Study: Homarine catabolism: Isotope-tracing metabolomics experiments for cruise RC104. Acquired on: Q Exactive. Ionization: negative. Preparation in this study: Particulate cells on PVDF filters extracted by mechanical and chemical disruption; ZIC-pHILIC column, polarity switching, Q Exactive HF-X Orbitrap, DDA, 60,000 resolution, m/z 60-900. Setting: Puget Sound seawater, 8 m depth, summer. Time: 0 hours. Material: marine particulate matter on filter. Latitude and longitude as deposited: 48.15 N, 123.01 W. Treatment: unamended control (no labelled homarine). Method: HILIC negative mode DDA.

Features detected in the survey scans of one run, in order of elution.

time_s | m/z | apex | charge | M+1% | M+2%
1036 | 61.1149 | 8.6e4 | - | - | -
1039 | 75.9932 | 2.1e5 | - | - | -
1040 | 96.9587 | 6.0e5 | - | - | -
1041 | 83.0237 | 6.1e5 | 1 | 3 | -
1041 | 107.0350 | 5.3e5 | 1 | 4 | -
1041 | 92.0240 | 1.7e5 | - | - | -
1041 | 136.0504 | 1.6e5 | - | - | -
1041 | 214.0808 | 1.6e5 | - | - | -
1041 | 122.0347 | 1.5e5 | - | - | -
1041 | 68.0128 | 1.5e5 | - | - | -
1041 | 107.0237 | 1.2e5 | - | - | -
1041 | 95.0237 | 1.1e5 | - | - | -
1041 | 150.0661 | 9.2e4 | - | - | -
1041 | 110.0346 | 8.9e4 | - | - | -
1043 | 61.0166 | 1.5e5 | - | - | -
1043 | 123.0551 | 1.1e5 | - | - | -
1043 | 130.0398 | 1.0e5 | - | - | -
1043 | 131.0350 | 1.0e5 | - | - | -
1043 | 133.0507 | 8.9e4 | - | - | -
1044 | 61.9951 | 1.8e6 | - | - | -
1044 | 61.9870 | 1.1e6 | - | - | -
1044 | 61.0004 | 1.4e5 | - | - | -
1045 | 214.0800 | 1.3e5 | - | - | -
1047 | 212.0542 | 1.1e5 | - | - | -
1047 | 98.9655 | 9.5e4 | - | - | -
1053 | 76.9900 | 2.5e5 | - | - | -
1055 | 105.0444 | 1.3e5 | - | - | -
1055 | 212.0936 | 1.2e5 | - | - | -
1057 | 214.0806 | 1.4e5 | - | - | -
1059 | 106.0397 | 1.8e6 | 1 | 5 | -
1059 | 132.0555 | 2.8e5 | - | - | -
1059 | 163.0615 | 1.1e5 | - | - | -
1059 | 121.0506 | 1.1e5 | - | - | -
1059 | 124.0503 | 8.9e4 | - | - | -
1059 | 118.0397 | 8.7e4 | - | - | -
1061 | 145.0508 | 1.9e5 | - | - | -
1061 | 148.0504 | 1.5e5 | 1 | 6 | -
1061 | 134.0347 | 1.2e5 | - | - | -
1061 | 131.0350 | 9.7e4 | - | - | -
1066 | 76.9900 | 2.6e5 | - | - | -
1066 | 61.0166 | 1.4e5 | - | - | -
1070 | 61.0166 | 1.2e5 | - | - | -
1073 | 75.9932 | 2.2e5 | - | - | -
1075 | 61.0166 | 1.1e5 | - | - | -
1080 | 214.0806 | 1.2e5 | - | - | -
1081 | 145.0508 | 1.7e5 | - | - | -
1087 | 214.0806 | 1.2e5 | - | - | -
1089 | 61.9870 | 8.9e5 | - | - | -
1089 | 61.0006 | 1.2e5 | - | - | -
1089 | 61.0168 | 1.2e5 | - | - | -
1094 | 132.0555 | 3.3e5 | - | - | -
1095 | 145.0508 | 1.9e5 | 1 | 8 | -
1095 | 122.0347 | 1.4e5 | - | - | -
1095 | 107.0430 | 9.3e4 | - | - | -
1100 | 61.9870 | 8.7e5 | - | - | -
1100 | 61.0166 | 1.0e5 | - | - | -
1101 | 214.0806 | 1.3e5 | 1 | 13 | -
1103 | 61.0168 | 9.0e4 | - | - | -
1105 | 61.0006 | 1.2e5 | - | - | -
1107 | 61.9870 | 8.9e5 | - | - | -
1109 | 214.0807 | 1.2e5 | - | - | -
1110 | 61.0005 | 1.3e5 | - | - | -
1114 | 61.1150 | 9.4e4 | - | - | -
1122 | 131.0351 | 9.3e4 | - | - | -
1126 | 214.0807 | 1.4e5 | - | - | -
1134 | 61.9870 | 8.6e5 | - | - | -
1134 | 96.9588 | 7.1e5 | - | - | -
1134 | 122.9664 | 1.0e5 | - | - | -
1134 | 61.0167 | 9.9e4 | - | - | -
1140 | 61.9870 | 8.4e5 | - | - | -
1148 | 214.0809 | 1.4e5 | 1 | 9 | -
1152 | 61.1149 | 9.1e4 | - | - | -
1157 | 61.0007 | 1.3e5 | - | - | -
1161 | 145.0508 | 2.2e5 | - | - | -
1161 | 122.0347 | 2.0e5 | - | - | -
1161 | 107.0237 | 1.4e5 | - | - | -
1161 | 131.0350 | 1.2e5 | - | - | -
1161 | 61.0167 | 9.2e4 | - | - | -
1166 | 75.9932 | 2.2e5 | 1 | 5 | -
1171 | 131.0350 | 1.2e5 | - | - | -
1175 | 214.0808 | 1.3e5 | - | - | -
1176 | 61.0166 | 1.3e5 | - | - | -
1178 | 61.0171 | 1.3e5 | - | - | -
1181 | 61.9870 | 8.2e5 | - | - | -
1182 | 61.1149 | 9.2e4 | - | - | -
1183 | 61.0008 | 1.2e5 | - | - | -
1185 | 214.0806 | 1.3e5 | - | - | -
1186 | 172.9758 | 8.9e4 | - | - | -
1188 | 61.0166 | 9.3e4 | - | - | -
1191 | 61.0169 | 1.3e5 | - | - | -
1191 | 61.0005 | 1.2e5 | - | - | -
1196 | 214.0808 | 1.2e5 | - | - | -
1204 | 61.0004 | 1.3e5 | - | - | -
1205 | 61.9870 | 7.1e5 | - | - | -
1206 | 61.0165 | 1.1e5 | - | - | -
1211 | 61.0006 | 1.3e5 | - | - | -
1215 | 61.1150 | 9.2e4 | - | - | -
1220 | 132.0555 | 3.0e5 | - | - | -
1225 | 131.0350 | 9.9e4 | - | - | -
1229 | 61.9870 | 7.4e5 | - | - | -
1229 | 94.9917 | 3.0e5 | - | - | -
1230 | 61.0003 | 1.3e5 | - | - | -
1233 | 61.0166 | 8.8e4 | - | - | -
1243 | 61.9870 | 7.0e5 | - | - | -
1243 | 61.0008 | 1.0e5 | - | - | -
1247 | 214.0807 | 1.2e5 | - | - | -
1248 | 94.9917 | 3.0e5 | - | - | -
1250 | 61.9870 | 7.1e5 | - | - | -
1250 | 61.0166 | 8.6e4 | - | - | -
1261 | 212.0542 | 1.2e5 | - | - | -
1261 | 141.0002 | 9.3e4 | - | - | -
1262 | 131.0350 | 1.9e5 | - | - | -
1263 | 62.9960 | 1.9e6 | - | - | -
1263 | 61.9870 | 8.9e5 | - | - | -
1263 | 61.0004 | 1.8e5 | - | - | -
1263 | 61.0165 | 1.3e5 | - | - | -
1263 | 61.1149 | 1.1e5 | - | - | -
1265 | 214.0809 | 2.0e5 | - | - | -
1266 | 61.0168 | 1.5e5 | - | - | -
1269 | 76.9900 | 3.0e5 | - | - | -
1269 | 213.0742 | 2.4e5 | - | - | -
1269 | 61.1152 | 8.5e4 | - | - | -
1271 | 94.9917 | 3.3e5 | - | - | -
1274 | 61.0007 | 1.5e5 | - | - | -
1275 | 212.0544 | 1.1e5 | - | - | -
1278 | 212.0940 | 1.1e5 | - | - | -
1279 | 61.0166 | 9.5e4 | - | - | -
1279 | 149.0457 | 8.8e4 | - | - | -
1280 | 94.9916 | 3.1e5 | - | - | -
1285 | 66.0084 | 1.2e5 | - | - | -
1286 | 61.0004 | 1.4e5 | - | - | -
1286 | 61.1149 | 1.0e5 | - | - | -
1289 | 61.0166 | 1.0e5 | - | - | -
1293 | 61.0006 | 1.4e5 | - | - | -
1296 | 214.0808 | 1.2e5 | - | - | -
1299 | 61.0164 | 1.0e5 | - | - | -
1300 | 61.0168 | 1.5e5 | - | - | -
1305 | 214.0808 | 1.2e5 | - | - | -
1309 | 214.0805 | 1.1e5 | - | - | -
1316 | 61.1150 | 9.4e4 | - | - | -
1317 | 61.0168 | 1.6e5 | - | - | -
1321 | 214.0808 | 1.1e5 | - | - | -
1328 | 214.0798 | 1.3e5 | - | - | -
1330 | 61.1150 | 1.1e5 | - | - | -
1331 | 214.0809 | 1.3e5 | - | - | -
1332 | 61.0166 | 1.6e5 | - | - | -
1336 | 61.9870 | 7.4e5 | - | - | -
1336 | 105.0445 | 2.5e5 | - | - | -
1338 | 94.9917 | 3.6e5 | - | - | -
1339 | 61.0004 | 1.4e5 | - | - | -
1352 | 61.0167 | 8.7e4 | - | - | -
1360 | 131.0350 | 1.7e5 | - | - | -
1366 | 61.9870 | 7.0e5 | - | - | -
1366 | 61.0166 | 2.0e5 | - | - | -
1366 | 214.0798 | 1.3e5 | - | - | -
1369 | 96.9587 | 1.1e5 | - | - | -
1370 | 61.0006 | 1.6e5 | - | - | -
1371 | 61.0167 | 1.5e5 | - | - | -
1374 | 214.0806 | 1.3e5 | - | - | -
1374 | 61.0167 | 9.7e4 | - | - | -
1375 | 61.0007 | 1.7e5 | - | - | -
1376 | 131.0350 | 2.3e5 | 1 | 6 | -
1377 | 61.9870 | 7.2e5 | - | - | -
1385 | 190.9740 | 1.4e5 | - | - | -
1387 | 131.0350 | 2.0e5 | - | - | -
1389 | 61.0166 | 1.4e5 | - | - | -
1393 | 148.9607 | 5.1e5 | - | - | -
1393 | 133.9839 | 1.9e5 | - | - | -
1395 | 74.9925 | 2.7e6 | - | - | -
1395 | 76.9900 | 4.1e5 | - | - | -
1395 | 206.9516 | 1.6e5 | - | - | -
1396 | 90.9700 | 3.1e6 | - | - | -
1398 | 75.9932 | 3.6e5 | - | - | -
1398 | 96.9684 | 2.5e5 | - | - | -
1399 | 132.9831 | 7.5e5 | - | - | -
1399 | 134.9806 | 2.1e5 | - | - | -
1399 | 61.0007 | 1.6e5 | - | - | -
1400 | 107.0237 | 7.0e5 | - | - | -
1401 | 131.0350 | 2.5e5 | - | - | -
1403 | 61.0167 | 1.3e5 | - | - | -
1410 | 61.9871 | 5.7e5 | - | - | -
1413 | 107.0237 | 9.0e5 | - | - | -
1413 | 61.0167 | 2.3e5 | - | - | -
1414 | 131.0351 | 2.9e5 | - | - | -
1415 | 121.0507 | 3.3e5 | - | - | -
1415 | 94.0285 | 2.6e5 | - | - | -
1415 | 94.9629 | 8.8e4 | - | - | -
1416 | 61.0004 | 1.9e5 | - | - | -
1418 | 61.0167 | 1.7e5 | - | - | -
1424 | 107.0238 | 1.3e6 | - | - | -
1425 | 61.0167 | 2.5e5 | - | - | -
1427 | 131.0351 | 3.3e5 | - | - | -
1427 | 61.1150 | 1.7e5 | - | - | -
1427 | 89.0131 | 1.3e5 | - | - | -
1428 | 61.0007 | 2.3e5 | - | - | -
1434 | 74.0234 | 7.6e5 | - | - | -
1434 | 61.0169 | 1.6e5 | - | - | -
1435 | 107.0238 | 1.3e6 | - | - | -
1439 | 131.0351 | 3.4e5 | - | - | -
1439 | 120.0190 | 3.3e5 | - | - | -
